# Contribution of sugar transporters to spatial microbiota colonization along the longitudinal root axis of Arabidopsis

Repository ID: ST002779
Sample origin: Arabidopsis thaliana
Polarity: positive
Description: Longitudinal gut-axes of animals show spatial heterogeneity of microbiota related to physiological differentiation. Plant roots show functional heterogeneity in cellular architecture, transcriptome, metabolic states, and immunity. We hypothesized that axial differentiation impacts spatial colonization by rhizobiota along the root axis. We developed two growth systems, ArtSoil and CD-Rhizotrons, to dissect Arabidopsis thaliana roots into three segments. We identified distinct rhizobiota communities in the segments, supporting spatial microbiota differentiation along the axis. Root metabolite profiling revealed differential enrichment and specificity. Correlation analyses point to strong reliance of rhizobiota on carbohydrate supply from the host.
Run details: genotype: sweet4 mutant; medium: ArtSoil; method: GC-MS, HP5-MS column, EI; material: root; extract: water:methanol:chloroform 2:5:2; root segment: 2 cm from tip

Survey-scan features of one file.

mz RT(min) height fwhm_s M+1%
247.1 16.70 1.6e3 2 24
125.0 16.70 1.5e3 3 -
157.1 16.70 8.7e3 3 -
139.1 16.70 5.0e3 2 -
229.1 16.70 3.5e3 3 26
215.1 16.70 1.5e3 3 -
218.0 16.72 3.2e3 4 -
157.1 16.86 7.1e3 2 -
97.0 16.86 4.1e3 6 -
81.1 16.86 6.4e3 2 -
83.0 16.86 3.8e3 5 -
150.0 16.86 3.7e3 2 -
155.0 16.86 3.1e3 2 -
178.1 16.86 2.3e3 2 -
111.0 16.86 2.1e3 6 -
220.1 16.86 2.1e3 2 -
337.2 16.86 7.7e3 2 28
262.2 16.86 4.0e3 2 -
82.1 16.86 3.4e3 2 -
110.0 16.86 2.8e3 5 -
229.1 16.86 2.7e3 2 -
139.1 16.86 2.4e3 2 -
68.0 16.86 2.4e3 2 -
123.0 16.86 2.0e3 2 -
136.0 16.86 1.9e3 2 -
264.2 16.89 2.3e3 2 -
117.0 16.89 1.3e4 5 11
339.3 16.89 1.1e4 2 27
129.0 16.89 9.3e3 6 -
145.0 16.89 5.4e3 4 -
96.0 16.89 4.9e3 7 -
84.0 16.89 2.9e3 7 -
98.0 16.89 2.8e3 3 -
257.1 16.89 2.6e3 2 -
222.1 16.89 2.2e3 2 -
199.0 16.89 2.2e3 6 -
185.0 16.90 2.7e3 2 -
243.0 16.90 2.1e3 3 -
314.2 16.91 9.6e3 2 27
262.2 16.91 2.2e3 2 -
160.0 16.91 1.8e3 2 -
337.2 16.91 3.4e3 2 32
95.1 16.92 7.9e3 3 -
93.1 16.92 6.7e3 2 -
67.0 16.92 6.3e3 3 -
108.1 16.92 5.7e3 2 -
80.0 16.92 5.0e3 2 -
107.0 16.92 4.6e3 2 -
135.0 16.92 4.5e3 3 -
121.0 16.92 4.1e3 2 -
91.0 16.92 4.1e3 2 -
94.0 16.92 3.6e3 2 -
109.0 16.92 3.5e3 3 -
136.0 16.92 2.8e3 2 -
122.1 16.92 2.8e3 2 -
163.0 16.92 2.1e3 2 -
143.0 16.92 1.8e3 8 -
335.2 16.92 4.1e3 2 33
173.0 16.92 1.7e3 3 -
202.1 16.96 3.0e3 2 -
337.2 16.96 2.9e3 2 -
263.1 16.96 1.8e3 2 -
262.1 16.96 5.1e3 2 -
393.1 16.96 3.6e3 2 -
170.0 16.96 1.8e3 2 -
173.0 16.96 1.7e3 3 -
217.1 16.97 1.4e4 2 -
103.0 16.97 6.6e3 2 -
394.2 16.97 4.8e3 2 -
305.1 16.97 4.0e3 2 -
189.0 16.97 3.9e3 2 -
221.0 16.97 2.9e3 3 -
277.1 16.97 2.3e3 2 -
219.0 16.97 2.1e3 2 -
172.0 16.97 1.8e3 3 -
190.0 16.97 1.6e3 2 -
364.2 16.97 5.8e3 2 -
395.2 16.97 3.1e3 2 36
365.1 16.97 2.5e3 2 -
336.1 16.97 2.5e3 2 -
114.0 16.97 1.8e3 2 -
306.1 16.97 1.6e3 2 -
231.0 16.97 1.6e3 2 -
372.2 16.99 2.3e3 2 29
357.1 16.99 1.6e4 2 39
121.1 17.05 6.0e3 2 15
87.0 17.05 3.9e3 2 -
189.0 17.05 3.0e3 2 -
90.0 17.05 1.8e3 2 -
266.2 17.05 1.7e3 2 -
111.1 17.05 1.5e4 2 -
67.1 17.05 1.4e4 2 -
84.1 17.05 1.2e4 2 -
85.1 17.05 1.2e4 2 -
72.1 17.05 1.1e4 2 -
109.1 17.05 1.1e4 2 -
61.0 17.05 1.0e4 2 10
105.0 17.05 1.0e4 2 -
241.1 17.05 1.0e4 2 -
89.0 17.05 9.6e3 2 -
